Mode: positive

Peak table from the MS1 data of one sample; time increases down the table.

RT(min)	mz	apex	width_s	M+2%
6.00	497.197	5.6e3	4	-
6.00	236.999	4.5e3	5	-
6.01	518.291	7.3e3	3	-
6.01	455.186	6.1e3	4	-
6.01	241.978	1.5e4	1	-
6.01	188.919	1.3e4	1	-
6.01	231.909	9.9e3	3	-
6.01	151.034	8.1e3	97	-
6.01	77.039	5.1e3	2	-
6.02	589.787	4.4e3	3	-
6.02	603.288	3.8e3	5	-
6.02	439.363	3.4e3	4	-
6.02	621.283	2.6e4	3	6
6.02	483.247	2.5e4	3	-
6.02	627.297	1.8e4	3	13
6.02	521.758	1.6e4	2	-
6.02	551.310	1.5e4	3	-
6.02	313.634	1.4e4	4	-
6.02	588.313	1.0e4	4	-
6.02	184.072	9.2e3	2	-
6.02	531.327	8.2e3	3	-
6.02	240.099	7.5e3	4	-
6.02	319.192	7.4e3	4	-
6.02	526.342	7.4e3	2	-
6.02	372.529	7.0e3	3	-
6.02	308.622	5.4e3	4	-
6.02	581.800	4.9e3	3	-
6.02	610.309	4.8e3	3	-
6.02	327.075	4.6e3	4	-
6.02	333.622	4.4e3	4	-
6.02	544.577	4.2e3	2	-
6.02	603.295	3.8e3	5	-
6.02	619.257	3.7e3	4	-
6.02	642.246	3.6e3	3	-
6.02	798.979	3.5e3	2	-
6.02	689.252	3.5e3	3	-
6.02	688.242	3.5e3	3	-
6.02	507.239	3.4e3	3	-
6.02	287.632	3.3e3	4	-
6.03	459.354	2.1e4	3	-
6.03	550.301	8.6e3	3	-
6.03	281.645	8.2e3	3	-
6.03	316.608	3.6e3	4	-
6.03	330.119	1.2e4	4	-
6.03	364.319	5.0e3	3	-
6.05	431.185	3.8e3	5	-
6.05	237.616	3.4e3	5	-
6.06	184.001	1.0e4	6	-
6.07	236.999	4.3e3	4	-
6.07	330.334	7.8e3	3	-
6.07	217.104	3.6e3	7	-
6.09	81.520	2.1e4	106	-
6.09	255.942	8.8e3	4	-
6.09	448.341	2.4e4	3	-
6.09	303.230	4.1e3	4	-
6.09	386.326	3.4e3	3	-
6.10	185.113	5.9e3	19	-
6.10	237.002	4.3e3	2	-
6.10	466.291	4.7e3	4	-
6.10	282.903	3.5e3	13	-
6.11	272.933	6.5e3	12	-
6.11	126.989	4.5e3	15	-
6.11	167.548	4.1e3	44	-
6.12	235.169	1.8e4	3	-
6.12	573.173	4.7e3	3	-
6.12	125.085	4.4e3	43	-
6.12	398.318	4.7e3	3	-
6.12	236.999	4.5e3	21	-
6.12	522.344	3.9e3	2	-
6.13	376.331	1.3e4	3	-
6.13	273.646	1.1e4	3	-
6.14	286.310	6.4e3	4	-
6.14	246.623	1.9e4	3	-
6.14	476.273	1.4e4	3	-
6.14	449.198	9.3e3	3	-
6.14	492.243	9.3e3	3	-
6.14	365.133	5.0e3	3	-
6.14	506.358	3.3e3	4	-
6.15	530.321	6.7e3	4	-
6.15	570.351	1.0e4	3	-
6.15	546.353	8.5e3	3	-
6.15	494.292	7.8e3	3	-
6.15	304.652	3.4e3	3	-
6.16	250.627	4.3e3	3	-
6.16	268.660	2.3e4	4	-
6.16	459.245	2.0e4	3	-
6.16	457.202	6.6e3	4	-
6.16	665.258	5.4e3	4	-
6.16	502.344	5.2e3	3	-
6.16	576.276	3.6e3	2	-
6.17	459.250	2.0e4	4	4
6.17	280.170	1.3e4	3	-
6.17	564.314	1.2e4	4	25
6.17	497.972	7.8e3	2	-
6.17	507.326	7.4e3	2	-
6.17	356.527	5.4e3	3	-
6.17	576.281	4.2e3	2	-
6.17	260.159	3.8e3	3	-
6.17	478.329	2.3e4	3	-
6.17	276.654	2.3e4	3	-
6.17	336.222	2.0e4	3	-
6.17	301.634	1.5e4	4	-
6.17	586.305	7.6e3	3	-
6.17	318.623	7.0e3	4	-
6.17	557.802	5.6e3	3	-
6.17	762.979	4.7e3	2	-
6.17	484.281	4.4e3	4	-
6.17	619.262	4.0e3	3	-
6.17	618.247	3.8e3	3	-
6.17	648.277	3.8e3	3	-
6.17	526.301	3.8e3	3	-
6.17	549.302	3.5e3	3	-
6.17	406.756	3.4e3	3	-
6.17	602.273	3.2e3	3	-
6.17	302.635	3.2e3	3	-
6.18	295.192	1.0e4	4	-
6.18	318.116	6.2e3	4	-
6.18	354.228	4.4e3	3	-
6.18	374.191	4.2e3	3	-
6.19	426.345	3.7e3	3	-
6.21	332.332	5.5e3	3	-
6.21	99.512	4.7e3	45	-
6.21	414.336	9.3e3	3	-
6.21	332.328	5.7e3	3	-
6.22	115.962	6.8e3	100	-
6.22	239.966	6.4e3	6	-
6.23	215.092	5.0e3	15	-
6.23	337.271	6.7e3	4	-
6.23	225.911	4.1e3	107	-
6.23	301.074	3.7e3	15	-
6.23	359.187	3.4e3	3	-
6.24	184.003	9.6e3	3	-
6.24	91.504	5.6e3	43	-
6.24	303.230	1.6e4	4	-
6.24	90.507	1.3e4	50	-
6.24	504.307	1.0e4	3	-
6.24	126.989	3.8e3	3	-
6.25	796.539	1.1e4	3	11
6.25	184.984	4.5e3	47	-
6.25	125.083	4.4e3	6	-
6.26	390.335	1.6e4	3	-
6.26	630.306	4.5e3	3	-
6.26	336.309	1.9e4	2	-
6.26	600.349	5.5e3	2	-
6.26	274.602	4.1e3	2	-
6.27	365.135	2.4e4	2	-
6.27	538.244	1.2e4	2	-
6.27	757.470	1.2e4	4	-
6.27	265.596	7.2e3	2	-
6.27	288.600	7.2e3	3	-
6.27	151.096	7.0e3	2	-
6.27	555.234	6.6e3	2	-
6.27	380.336	5.3e3	3	-
6.27	329.205	5.1e3	2	-
6.27	467.206	5.1e3	2	-
6.27	561.143	3.2e3	2	-
6.27	782.561	3.2e3	2	-
6.27	335.278	2.4e4	3	-
6.27	255.628	2.1e4	2	-
6.27	603.299	1.8e4	2	-
6.27	490.222	1.4e4	3	-
6.27	282.281	1.2e4	3	-
6.27	433.231	1.2e4	3	-
6.27	454.791	8.8e3	1	-
6.27	510.217	6.5e3	3	-
6.27	492.739	5.8e3	2	-
6.27	465.278	4.9e3	3	-
6.27	238.633	3.7e3	3	-
6.28	945.519	1.4e4	2	-
6.28	472.213	9.2e3	3	-
6.28	431.186	6.0e3	4	-
6.28	375.202	4.8e3	4	-
6.28	521.332	4.6e3	6	-
6.28	907.574	4.3e3	3	-
6.28	513.262	2.4e4	2	-
6.28	259.147	1.1e4	2	-
6.28	505.275	8.2e3	3	-
6.28	739.903	7.5e3	2	-
6.28	474.750	6.2e3	3	-
6.28	691.463	4.1e3	3	-
6.28	342.511	4.0e3	3	-
6.29	486.302	2.6e4	2	-
6.29	971.590	1.2e4	3	29
6.29	282.277	1.2e4	4	-
6.29	472.767	1.0e4	3	-
6.29	463.763	7.6e3	3	-
6.29	307.263	6.8e3	3	-
6.29	450.355	6.8e3	3	-
6.29	494.517	6.0e3	2	-
6.29	393.236	4.4e3	3	-
6.29	784.454	4.2e3	4	-
6.29	988.069	4.2e3	2	-
6.29	412.770	3.2e3	3	-
6.29	482.737	1.4e4	4	-
6.29	752.943	1.2e4	3	-
6.29	989.591	1.0e4	3	-
6.29	582.297	8.2e3	2	-
6.29	993.117	7.4e3	3	-
6.29	792.431	7.1e3	3	-
6.29	760.927	6.6e3	2	-
